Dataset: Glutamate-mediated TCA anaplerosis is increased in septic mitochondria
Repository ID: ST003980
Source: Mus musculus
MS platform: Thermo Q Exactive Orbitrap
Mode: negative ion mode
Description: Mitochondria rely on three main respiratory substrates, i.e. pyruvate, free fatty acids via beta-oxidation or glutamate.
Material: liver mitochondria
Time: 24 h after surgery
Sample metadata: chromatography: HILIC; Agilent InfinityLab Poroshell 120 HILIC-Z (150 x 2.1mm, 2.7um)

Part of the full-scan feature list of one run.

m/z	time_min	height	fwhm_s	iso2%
263.071	10.40	3.2e6	13	5
316.152	10.40	5.3e5	9	-
330.168	10.41	6.9e5	10	-
293.151	10.42	4.8e6	20	-
259.023	10.42	4.3e5	19	-
364.119	10.44	2.1e5	8	-
357.179	10.45	1.5e6	8	-
115.040	10.45	9.6e5	130	-
393.156	10.45	8.4e5	8	33
286.178	10.45	6.9e5	59	-
417.200	10.45	4.2e5	10	-
227.054	10.46	2.5e5	44	-
375.155	10.47	4.3e5	18	-
478.245	10.48	2.9e5	13	-
277.093	10.48	2.2e5	67	-
401.205	10.49	2.2e5	11	-
294.155	10.49	7.6e5	20	-
442.269	10.50	7.9e5	11	-
502.290	10.50	4.6e5	11	-
201.089	10.51	1.9e6	12	-
151.063	10.52	4.0e6	11	-
295.094	10.52	2.5e6	14	-
277.123	10.52	1.6e6	8	4
313.100	10.52	3.5e5	8	-
111.020	10.52	2.1e5	278	-
331.142	10.54	7.3e5	14	-
343.131	10.55	1.2e6	16	-
349.050	10.57	3.8e5	89	-
296.185	10.59	3.1e5	46	-
344.183	10.59	2.1e5	11	-
290.115	10.62	1.1e6	15	-
311.108	10.62	8.3e5	15	-
334.178	10.66	4.0e5	30	-
363.216	10.66	2.5e5	16	-
625.161	10.68	3.0e5	8	-
358.199	10.69	4.0e5	16	-
267.097	10.69	2.3e5	15	-
151.063	10.72	3.5e6	39	-
314.209	10.72	9.6e5	10	-
201.125	10.72	6.0e5	15	-
327.118	10.72	5.4e5	15	-
309.110	10.72	3.6e5	10	-
346.163	10.72	2.4e5	19	-
349.100	10.72	2.3e5	15	-
267.047	10.73	1.0e6	119	-
302.137	10.73	3.8e5	13	48
350.186	10.73	2.2e5	8	-
105.044	10.74	2.2e5	37	-
229.070	10.75	3.0e6	43	-
311.073	10.75	2.7e5	49	-
374.231	10.75	2.4e5	9	-
401.205	10.79	2.1e5	11	-
282.104	10.83	2.2e6	15	5
277.087	10.84	3.9e6	15	4
288.121	10.86	2.1e5	11	-
388.156	10.89	2.3e5	11	-
126.905	10.90	1.7e6	22	-
223.021	10.91	2.2e6	270	-
323.126	10.91	3.7e5	9	-
263.013	10.91	3.0e5	200	-
143.021	10.91	2.2e5	274	-
199.059	10.92	3.8e5	46	-
126.905	10.93	1.9e6	4	-
294.155	10.93	1.4e6	15	-
332.147	10.93	2.3e5	8	-
185.044	10.96	4.5e6	4	-
345.011	10.96	3.8e5	12	-
127.015	10.97	2.2e6	82	-
375.155	10.97	7.7e5	14	-
183.028	10.97	3.9e5	123	-
405.033	10.97	2.3e5	12	-
230.177	10.98	5.2e5	78	-
300.194	10.99	4.9e5	18	-
119.035	11.00	5.1e5	4	-
330.204	11.01	2.7e5	24	-
330.168	11.01	2.6e5	9	-
246.056	11.01	2.4e5	13	-
344.183	11.02	2.5e5	11	-
309.110	11.05	4.5e6	15	-
126.905	11.05	2.4e6	5	-
331.092	11.05	4.1e5	15	-
391.113	11.05	3.0e5	15	-
314.127	11.06	8.5e5	15	-
229.070	11.09	1.8e6	44	-
231.163	11.09	2.4e5	20	-
355.186	11.10	5.4e5	19	-
311.160	11.11	2.9e6	20	-
119.035	11.12	6.4e5	23	-
231.161	11.12	2.2e5	20	-
312.163	11.14	4.0e5	20	-
185.166	11.15	8.8e5	19	-
230.154	11.15	3.1e5	21	-
393.163	11.16	4.5e5	21	-
201.125	11.17	8.6e5	14	-
327.118	11.17	7.6e5	14	-
263.071	11.18	1.6e6	12	6
285.053	11.18	1.1e6	12	-
299.069	11.18	7.8e5	13	-
267.097	11.18	3.2e5	13	-
245.061	11.20	1.3e6	12	-
117.056	11.22	2.1e6	42	-
349.100	11.22	2.9e5	14	-
126.905	11.25	3.8e6	12	-
281.113	11.25	8.8e5	15	-
130.088	11.25	4.4e5	22	-
264.147	11.26	4.3e6	14	-
286.129	11.27	3.1e5	15	-
337.045	11.28	6.8e5	9	-
362.051	11.29	8.5e5	9	-
363.116	11.29	2.2e5	14	-
721.436	11.29	2.2e5	9	-
304.131	11.30	5.2e5	16	-
341.134	11.30	3.5e5	13	-
215.141	11.30	3.0e5	14	-
270.168	11.30	2.6e5	13	-
343.132	11.36	3.5e5	19	-
151.063	11.37	2.0e6	14	-
105.044	11.37	2.6e5	52	-
87.045	11.40	3.9e6	29	-
219.045	11.40	4.5e5	12	-
260.024	11.40	4.2e5	6	-
260.072	11.40	3.2e5	14	-
234.135	11.42	3.6e5	144	-
87.045	11.45	4.2e6	3	-
605.295	11.45	2.8e5	8	-
346.163	11.45	2.5e5	9	-
295.094	11.47	2.3e6	9	-
317.076	11.47	6.6e5	8	-
180.067	11.47	3.2e5	11	-
277.084	11.48	8.1e5	9	-
331.092	11.48	7.0e5	13	-
309.110	11.49	4.0e6	13	-
126.905	11.50	3.1e6	4	-
159.103	11.51	2.4e6	128	-
119.035	11.51	5.8e5	6	-
73.030	11.51	5.7e5	158	-
126.905	11.55	3.5e6	3	-
215.185	11.60	8.5e5	91	-
371.231	11.60	2.1e5	15	-
296.185	11.63	4.3e5	73	-
573.291	11.63	2.1e5	8	-
126.905	11.66	3.7e6	8	-
317.126	11.66	3.2e5	15	-
286.129	11.68	5.5e5	14	-
130.088	11.68	3.4e5	17	-
346.151	11.68	2.3e5	13	-
281.113	11.69	1.6e6	14	-
341.134	11.69	6.3e5	14	-
370.199	11.69	2.9e5	10	-
215.141	11.70	5.5e5	15	-
363.116	11.70	4.2e5	14	-
241.120	11.70	2.5e5	13	-
263.144	11.70	2.5e5	14	-
99.009	11.71	1.5e6	15	-
131.035	11.71	8.6e5	15	-
213.039	11.71	8.4e5	13	-
360.178	11.72	2.2e5	13	-
260.134	11.76	2.4e6	14	-
110.976	11.77	1.2e6	141	-
126.905	11.82	4.0e6	6	-
151.063	11.82	1.1e6	5	-
273.110	11.82	1.1e6	11	-
189.034	11.82	2.3e5	11	-
212.076	11.83	3.9e6	29	-
115.921	11.85	3.0e6	23	-
130.944	11.88	8.0e5	16	-
119.035	11.88	4.4e5	5	-
212.076	11.91	3.9e6	8	-
151.063	11.91	1.0e6	5	-
199.059	11.91	4.5e5	47	-
117.929	11.91	4.2e5	23	-
117.056	11.92	2.9e6	51	-
163.062	11.94	2.3e5	231	-
280.160	11.95	4.7e5	63	-
126.905	12.00	2.6e6	8	-
94.030	12.00	1.3e6	693	-
344.183	12.00	2.4e5	11	-
137.025	12.01	3.0e5	250	-
119.035	12.02	4.9e5	8	-
212.076	12.04	4.3e6	2	-
151.063	12.06	8.3e5	2	-
212.076	12.07	4.3e6	4	-
200.166	12.08	3.1e5	115	-
119.035	12.12	3.7e5	7	-
218.104	12.14	1.8e6	12	-
212.076	12.15	4.2e6	6	-
129.056	12.19	1.3e6	14	-
352.159	12.19	3.0e5	35	-
116.929	12.20	3.8e6	10	-
126.905	12.23	1.3e6	27	-
115.921	12.26	4.4e6	7	-
119.035	12.26	4.5e5	8	-
212.076	12.30	4.3e6	4	-
428.060	12.31	9.8e5	11	-
693.119	12.32	5.0e5	7	-
127.015	12.33	1.6e6	74	-
119.035	12.33	4.0e5	6	-
300.194	12.34	6.4e5	12	-
360.072	12.34	4.0e5	7	-
715.100	12.34	2.7e5	8	-
116.929	12.35	4.4e6	4	-
100.934	12.35	1.1e6	32	-
114.934	12.35	2.4e5	28	-
364.152	12.35	2.3e5	18	-
115.921	12.36	4.8e6	9	-
99.926	12.36	1.1e6	32	-
116.921	12.36	5.8e5	32	-
132.924	12.36	2.4e5	31	-
212.076	12.38	4.9e6	4	-
116.929	12.39	4.4e6	14	-
117.929	12.39	5.3e5	31	-
130.944	12.40	1.1e6	32	-
113.926	12.43	2.3e5	32	-
286.178	12.44	4.4e5	13	-
212.076	12.45	4.7e6	4	-
119.035	12.45	3.2e5	3	-
151.063	12.46	5.0e5	5	-
98.949	12.48	3.5e5	6	-
463.185	12.49	6.4e5	11	-
99.045	12.49	4.5e5	35	-
121.030	12.53	2.0e6	276	-
101.025	12.53	1.9e6	265	-
119.035	12.53	3.7e5	14	-
218.140	12.54	1.3e6	208	-
151.063	12.54	4.5e5	5	-
280.160	12.58	6.1e5	34	-
233.061	12.65	5.7e5	10	-
212.076	12.66	4.9e6	11	-
114.093	12.68	6.6e5	63	-
98.972	12.68	3.2e5	82	-
316.189	12.70	2.3e5	11	-
151.063	12.71	4.8e5	11	-
181.010	12.72	4.7e5	132	-
255.089	12.72	2.9e5	6	-
94.981	12.72	2.9e5	146	-
130.088	12.73	4.0e5	11	-
245.115	12.74	1.4e6	9	-
267.097	12.74	8.7e5	9	-
227.104	12.74	5.8e5	9	-
281.113	12.74	3.3e5	10	-
259.131	12.75	1.3e6	11	-
96.976	12.75	4.6e5	124	-
415.221	12.75	4.0e5	10	-
119.035	12.75	3.8e5	8	-
151.063	12.81	4.0e5	6	-
433.258	12.94	3.1e5	18	-
138.056	12.95	1.1e6	8	-
203.050	12.95	3.6e5	8	-
119.035	12.97	3.4e5	9	-
316.152	13.00	2.2e5	15	-
164.047	13.01	1.1e6	14	-
173.082	13.01	4.1e5	14	-
330.204	13.06	6.5e5	17	-
158.119	13.07	7.8e5	186	-
330.168	13.07	2.2e5	11	-
326.209	13.12	4.2e5	11	-
227.104	13.13	5.0e6	10	1
388.174	13.13	3.2e5	11	-
267.097	13.14	4.2e6	10	-
349.100	13.14	8.7e5	10	-
154.088	13.15	7.1e5	85	-
119.035	13.15	3.5e5	8	-
130.088	13.15	1.7e6	11	-
113.036	13.15	3.1e5	10	-
527.235	13.15	2.7e5	7	-
197.130	13.15	2.1e5	9	-
241.120	13.16	1.1e6	7	-
363.116	13.16	9.9e5	11	-
183.114	13.16	4.6e5	10	-
261.125	13.19	8.0e5	45	-
143.072	13.19	3.1e5	262	-
300.136	13.19	2.7e5	19	-
176.039	13.22	3.2e5	10	-
151.063	13.25	3.2e5	9	-
169.049	13.30	1.8e6	42	-
99.007	13.30	2.9e5	107	-
251.052	13.31	2.2e5	39	-
151.063	13.35	3.1e5	6	-
246.982	13.35	2.9e5	129	-
113.022	13.41	7.6e5	105	-
277.087	13.41	6.6e5	9	8
119.035	13.41	3.3e5	11	-
355.149	13.44	2.5e5	8	-
314.209	13.44	2.1e5	18	-
273.146	13.45	1.8e6	9	-
307.105	13.45	1.2e6	8	-
228.197	13.45	8.0e5	46	-
117.020	13.46	3.8e6	5	-
151.063	13.46	3.4e5	7	-
225.018	13.46	2.7e5	5	-
203.036	13.47	2.2e5	6	-
284.119	13.48	4.3e5	8	-
318.114	13.48	2.4e5	6	-
445.083	13.49	4.7e5	6	-
117.020	13.50	3.7e6	3	-
76.040	13.50	8.5e5	10	-
120.030	13.50	6.0e5	5	-
270.104	13.50	4.8e5	9	-
709.229	13.50	2.1e5	6	-
423.101	13.52	3.4e6	12	-
687.247	13.52	3.6e5	6	-
360.178	13.52	2.2e5	9	-
103.040	13.54	5.3e6	3	-
75.009	13.54	8.7e5	2	-
117.019	13.56	3.6e6	9	-
145.087	13.56	1.1e6	20	-
167.070	13.56	7.5e5	2	-
357.128	13.56	2.4e5	22	-
803.240	13.58	1.0e6	21	-
825.222	13.58	4.0e5	11	-
401.108	13.59	3.3e5	7	-
261.073	13.60	3.0e6	4	-
417.093	13.60	7.6e5	22	-
330.204	13.60	2.4e5	10	-
401.131	13.60	2.3e5	9	-
151.063	13.60	2.2e5	7	-
159.103	13.62	1.9e6	6	-
154.088	13.63	6.0e5	44	-
261.073	13.64	3.7e6	8	2
112.986	13.64	1.4e6	20	-
145.087	13.64	1.4e6	4	-
96.960	13.64	1.3e6	47	-
122.025	13.64	1.1e6	6	-
75.009	13.64	9.7e5	3	-
804.244	13.64	4.2e5	20	-
401.107	13.64	3.7e5	6	-
379.123	13.65	2.6e6	12	-
379.120	13.65	1.1e6	7	-
782.262	13.66	7.4e5	16	-
307.131	13.66	5.8e5	15	-
379.112	13.66	4.7e5	11	-
382.144	13.69	1.5e6	12	-
75.009	13.69	9.1e5	3	-
376.992	13.69	3.3e5	2	-
759.277	13.70	1.2e6	7	8
291.157	13.70	1.0e6	9	-
202.109	13.70	2.6e5	10	-
381.300	13.70	2.3e5	3	-
119.035	13.70	2.2e5	4	-
321.131	13.71	1.3e6	20	-
94.786	13.71	1.0e6	10	-
231.136	13.71	8.3e5	12	-
361.126	13.71	7.4e5	11	-
380.152	13.71	5.7e5	14	-
247.058	13.71	5.4e5	13	-
289.141	13.71	5.2e5	11	-
335.147	13.72	2.4e6	12	-
275.126	13.72	1.3e6	10	-
245.151	13.72	4.1e5	11	-
229.047	13.72	3.5e5	13	-
783.264	13.72	2.2e5	11	-
103.040	13.73	5.0e6	2	-
477.105	13.73	6.5e5	11	-
87.009	13.73	4.1e5	4	-
376.996	13.73	3.6e5	3	-
381.295	13.73	3.5e5	6	-
246.099	13.73	3.4e5	10	-
114.056	13.73	3.4e5	3	-
202.072	13.73	2.3e5	11	-
277.141	13.73	2.2e5	11	-
379.147	13.74	2.7e6	9	-
781.259	13.74	2.2e6	14	-
167.070	13.74	9.4e5	5	-
145.075	13.74	4.4e5	2	-
313.139	13.74	3.4e5	21	-
276.092	13.76	3.7e5	11	-
261.073	13.77	2.9e6	2	-
114.056	13.77	3.1e5	235	-
401.107	13.77	2.8e5	4	-
243.063	13.78	1.5e6	9	-
403.123	13.78	7.6e5	24	-
280.106	13.78	4.8e5	13	-
402.116	13.78	3.2e5	22	-
275.089	13.79	3.5e6	12	-
663.198	13.79	2.5e5	6	-
113.036	13.79	2.9e5	13	-
266.090	13.79	2.3e5	9	-
499.086	13.80	3.6e5	22	-
112.986	13.82	1.5e6	18	-
825.222	13.82	4.0e5	10	-
283.055	13.82	3.8e5	8	-
99.009	13.82	3.6e5	236	-
297.071	13.82	2.7e5	8	-
89.025	13.83	1.4e6	228	-
75.009	13.83	1.1e6	266	-
423.101	13.85	4.0e6	19	-
119.035	13.85	2.9e5	13	-
445.083	13.87	5.5e5	19	-
151.063	13.90	2.4e5	10	-
226.055	13.93	3.1e5	255	-
423.163	13.93	2.9e5	11	-
341.110	13.93	2.4e5	73	-
190.055	13.94	3.4e6	5	-
164.889	13.94	2.9e5	20	-
127.040	13.94	2.4e5	23	-
330.168	13.97	2.7e5	10	-
819.205	13.97	2.2e5	15	-
119.035	13.99	2.8e5	7	-
439.066	14.00	1.1e6	12	-
217.004	14.02	1.4e6	21	-
